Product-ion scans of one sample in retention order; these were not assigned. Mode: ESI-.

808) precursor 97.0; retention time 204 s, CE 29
96.7 (1.000)  64.0 (0.001)  52.8 (0.029)

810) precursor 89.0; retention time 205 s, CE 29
88.7 (1.000)  87.8 (0.127)

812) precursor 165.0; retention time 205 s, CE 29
165.0 (0.874)  150.0 (0.135)  148.9 (0.580)  147.9 (0.166)  147.0 (0.532)  136.8 (1.000)  135.9 (0.210)  135.1 (0.143)  133.0 (0.379)  132.1 (0.205)  120.9 (0.698)  117.6 (0.203)  101.9 (0.288)  100.8 (0.185)  86.8 (0.149)  75.9 (0.152)  74.7 (0.233)  73.8 (0.279)

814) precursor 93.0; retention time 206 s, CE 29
92.7 (1.000)  73.9 (0.002)

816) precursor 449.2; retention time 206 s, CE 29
258.9 (0.035)  258.0 (0.037)  256.9 (0.659)  242.1 (0.053)  240.9 (1.000)  239.1 (0.153)  238.5 (0.022)  210.9 (0.021)  166.9 (0.011)

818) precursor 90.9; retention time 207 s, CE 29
90.7 (1.000)  89.9 (0.156)

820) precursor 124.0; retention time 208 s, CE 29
123.9 (0.363)  104.9 (0.051)  104.1 (0.027)  97.0 (0.018)  90.7 (0.021)  79.8 (0.675)  79.1 (0.211)  61.7 (1.000)  59.7 (0.013)

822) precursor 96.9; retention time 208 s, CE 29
96.7 (1.000)  52.7 (0.038)

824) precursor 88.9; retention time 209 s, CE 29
88.8 (1.000)  75.9 (0.001)  58.9 (0.001)

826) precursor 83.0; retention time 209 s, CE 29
82.8 (1.000)

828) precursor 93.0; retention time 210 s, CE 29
92.8 (1.000)  63.9 (0.001)

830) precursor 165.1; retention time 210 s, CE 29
164.9 (0.416)  150.0 (0.124)  148.9 (0.589)  147.9 (0.105)  147.0 (0.571)  136.9 (1.000)  135.8 (0.154)  134.9 (0.107)  134.0 (0.167)  132.9 (0.345)  121.0 (0.516)  103.0 (0.156)  101.9 (0.206)  100.8 (0.190)  92.7 (0.165)  86.8 (0.141)  74.8 (0.268)  73.7 (0.283)

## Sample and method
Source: Nicotiana tabacum
Preparation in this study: Lyophilized leaf (6 mg) extracted in methanol with recovery standards on a MicroLab STAR system; split for LC and GC. LC-MS on Thermo LTQ in positive and negative ion modes.
Strain: White Burley
Method: LC-MS negative ion mode, Thermo LTQ
Material: leaf
Project: M-CMV infected Nicotiana tabacum
